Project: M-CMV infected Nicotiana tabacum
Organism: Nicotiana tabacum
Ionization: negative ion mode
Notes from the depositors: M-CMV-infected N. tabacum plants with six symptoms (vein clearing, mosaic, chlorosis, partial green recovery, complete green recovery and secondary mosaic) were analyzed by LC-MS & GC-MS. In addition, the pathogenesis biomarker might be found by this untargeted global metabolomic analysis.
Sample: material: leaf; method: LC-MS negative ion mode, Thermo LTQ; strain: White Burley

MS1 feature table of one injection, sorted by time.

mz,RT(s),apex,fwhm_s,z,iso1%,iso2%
403.2,185,3.4e4,2,-,-,-
702.3,185,1.1e4,2,1,36,10
385.2,185,1.1e4,2,1,25,-
686.2,185,5.9e3,3,1,31,8
445.3,186,8.5e3,2,1,19,12
387.2,188,9.8e3,2,1,26,10
430.9,188,6.4e3,2,1,18,-
225.0,188,5.8e3,2,-,-,-
484.2,190,6.1e3,3,-,-,-
242.1,191,4.1e5,2,1,16,-
244.0,191,3.7e5,2,1,11,1
486.8,191,6.6e4,2,1,28,-
488.8,191,2.9e4,3,1,24,4
486.1,191,1.5e4,2,-,-,-
509.0,191,9.0e3,2,1,20,-
716.3,191,6.4e3,3,1,45,11
545.3,192,6.0e3,2,1,31,11
698.3,194,7.8e3,3,1,40,14
535.2,195,1.6e4,5,1,30,8
417.3,199,3.7e4,2,1,22,4
208.2,199,6.5e3,2,-,-,-
159.1,200,6.4e3,3,-,-,-
417.3,202,1.1e5,2,1,21,5
208.2,202,1.7e4,2,-,-,-
559.3,202,1.0e4,2,1,23,16
449.3,207,1.8e4,2,1,22,8
411.0,208,8.0e3,2,1,21,7
454.8,208,6.1e3,2,-,-,-
171.1,210,8.0e3,3,-,-,-
484.1,211,1.1e4,3,1,27,-
299.2,212,1.1e4,2,1,16,-
573.4,214,1.8e4,3,1,33,10
169.0,215,1.1e4,2,-,-,-
286.3,215,6.3e3,3,-,-,-
431.3,215,4.6e4,2,1,24,4
189.1,215,9.5e3,2,-,-,-
215.1,215,8.1e3,2,-,-,-
299.3,216,5.8e3,2,1,22,-
431.4,219,1.3e5,2,1,25,5
215.2,219,1.7e4,2,-,-,-
821.2,219,3.5e4,2,1,45,12
481.2,222,9.8e3,3,1,28,-
587.4,226,3.5e4,2,1,32,8
293.2,226,1.4e4,2,1,26,-
517.4,227,6.4e3,3,1,40,10
325.2,228,8.3e3,2,1,23,17
835.4,229,6.5e4,2,1,41,15
429.2,232,5.8e3,2,1,26,-
805.4,234,7.9e3,2,1,60,18
315.2,234,7.6e3,2,1,27,-
146.0,234,6.1e3,58,-,-,-
445.4,235,1.6e4,2,1,28,7
481.2,236,9.4e3,7,-,-,-
413.2,237,7.5e3,2,-,-,-
601.4,237,2.8e4,2,1,29,9
300.3,237,1.0e4,2,-,-,-
357.2,237,8.1e3,2,1,17,17
289.2,239,6.8e3,2,1,20,-
291.2,241,8.2e3,2,1,29,-
242.2,244,4.3e4,2,1,17,-
92.2,248,7.4e3,7,-,-,-
158.1,249,1.6e6,2,1,8,1
93.0,249,2.4e4,268,-,-,-
204.0,249,7.4e3,2,-,-,-
157.3,249,2.3e5,3,-,-,-
805.3,249,7.6e3,2,1,52,15
327.3,250,4.8e5,2,1,20,2
156.4,250,4.7e4,3,-,-,-
654.9,250,1.6e4,1,1,33,9
155.3,250,9.8e3,3,-,-,-
349.2,250,7.6e3,2,1,26,-
459.3,250,7.5e3,2,1,25,-
363.1,250,7.1e3,2,1,15,27
275.2,252,1.0e4,2,1,20,-
203.1,252,2.1e4,2,-,-,-
143.1,252,7.3e3,84,-,-,-
333.2,254,2.0e4,2,1,29,-
403.3,255,1.0e4,2,1,26,-
173.0,255,1.3e4,2,1,12,-
329.3,257,1.2e4,2,1,19,-
83.0,262,7.0e3,131,-,-,-
329.3,264,3.0e5,2,1,18,3
659.0,264,9.3e3,3,1,40,13
351.3,264,5.8e3,2,1,21,-
803.4,265,2.8e4,3,1,44,14
327.3,266,6.9e3,2,-,-,-
329.3,267,5.8e4,2,1,21,-
353.3,267,6.9e3,2,1,28,14
456.4,270,6.4e3,2,1,30,-
349.3,274,1.3e4,2,1,26,-
341.3,276,5.8e3,2,1,26,-
309.2,280,1.5e4,2,1,24,-
217.1,281,8.3e3,2,1,12,-
157.1,282,1.8e4,3,-,-,-
187.1,283,1.6e4,2,1,14,-
715.0,283,1.0e4,2,1,37,12
333.3,283,9.5e3,3,1,23,-
293.2,285,2.1e5,2,1,19,2
377.0,285,1.2e4,2,1,24,9
329.3,285,7.3e3,2,-,-,-
395.3,285,7.2e3,2,1,23,-
311.2,290,9.4e3,2,-,-,-
309.2,290,8.4e3,2,1,29,-
447.2,290,7.1e3,2,1,26,-
287.3,292,1.4e4,2,1,21,-
483.0,293,8.2e3,3,1,30,-
309.3,293,1.4e4,4,1,28,-
311.3,293,1.3e4,2,-,-,-
483.2,293,9.5e3,5,1,26,-
315.2,294,2.1e4,2,1,24,-
914.3,294,6.8e3,2,-,-,-
287.3,297,1.1e4,2,1,22,-
190.2,299,4.3e5,2,1,11,1
189.2,299,7.4e4,2,-,-,-
291.3,299,1.3e4,2,1,23,-
226.2,299,1.1e4,2,-,-,-
699.1,299,6.0e3,2,1,30,-
171.2,300,8.1e3,3,-,-,-
309.3,301,1.7e4,3,-,-,-
273.2,302,6.7e3,2,-,-,-
505.4,302,6.4e3,3,1,38,18
311.3,302,2.3e4,3,-,-,-
329.3,302,8.6e3,5,1,20,-
292.2,302,8.0e3,2,-,-,-
337.3,302,7.9e3,2,1,31,-
491.4,302,6.2e3,3,1,33,-
277.2,303,9.7e3,2,1,17,-
317.3,303,6.7e3,2,-,-,-
447.3,305,3.5e4,2,1,23,10
267.2,305,1.1e4,2,1,25,-
335.3,306,1.4e4,2,1,22,-
269.3,306,1.2e4,4,-,-,-
309.3,307,2.3e4,3,1,21,-
367.3,307,6.4e3,2,1,24,-
194.1,307,5.9e3,3,-,-,-
291.3,307,3.3e4,2,1,28,-
267.3,307,1.1e4,2,1,27,-
327.3,307,7.4e3,8,-,-,-
293.3,308,7.4e4,1,1,18,-
315.3,308,1.4e5,2,1,22,-
313.3,308,3.9e4,6,-,-,-
314.5,308,1.6e4,2,-,-,-
277.2,308,1.4e4,2,1,24,-
445.5,309,1.4e4,2,1,38,-
607.1,310,2.6e4,2,1,33,9
315.3,310,1.4e5,2,1,19,-
312.4,311,7.3e3,7,-,-,-
321.3,312,4.4e4,2,1,21,-
293.3,312,3.0e4,2,1,22,-
263.3,312,8.5e3,3,-,-,-
635.2,312,7.8e3,2,1,23,-
456.7,312,4.1e4,2,-,-,-
343.4,312,2.7e4,2,1,25,-
412.9,312,2.0e4,2,1,23,-
458.1,312,8.3e3,1,-,-,-
695.6,312,7.5e3,3,1,61,-
311.3,313,2.5e4,4,-,-,-
633.1,313,1.4e4,3,1,35,-
579.1,313,7.5e3,3,-,-,-
341.4,313,1.5e4,2,-,-,-
709.5,314,1.3e4,2,1,39,-
222.4,314,1.1e4,2,-,-,-
596.5,314,8.3e3,1,1,34,-
319.3,314,8.0e3,2,-,-,-
621.2,314,1.5e5,2,1,30,8
593.1,314,9.2e3,2,-,-,-
551.2,314,6.1e3,3,-,-,-
199.2,315,5.4e4,2,1,14,-
315.3,315,5.1e4,2,1,22,-
683.5,315,7.3e3,6,1,69,-
295.4,316,2.7e5,3,1,20,-
297.4,316,1.5e5,5,1,21,-
385.2,316,2.5e4,2,1,7,-
697.6,316,1.3e4,2,1,39,-
599.5,316,7.1e3,2,1,22,-
277.3,317,3.9e4,2,1,18,-
249.3,317,8.4e3,2,-,-,-
355.3,317,7.5e3,2,-,-,-
593.1,317,1.9e4,2,1,25,-
613.5,317,1.8e4,2,1,33,-
711.6,317,1.6e4,2,-,-,-
579.1,317,9.8e3,2,1,29,-
928.4,317,7.9e3,1,-,-,-
243.3,317,6.5e3,4,-,-,-
265.3,318,1.5e5,2,1,14,7
307.3,318,8.1e3,2,1,26,-
271.4,318,7.6e3,2,-,-,-
900.9,318,2.2e4,2,1,39,16
663.2,318,1.8e4,2,1,28,-
359.2,318,1.3e4,3,1,32,18
932.9,318,8.1e3,2,-,-,-
627.6,318,2.7e4,2,1,39,-
321.3,318,2.4e4,2,1,19,-
635.1,319,2.7e5,2,1,27,9
238.5,319,1.6e4,1,1,22,-
551.2,319,1.3e4,3,-,-,-
213.2,319,1.2e6,2,1,14,1
641.5,319,2.8e4,2,-,-,-
585.5,319,8.1e3,2,1,46,-
525.5,319,7.6e3,4,1,39,-
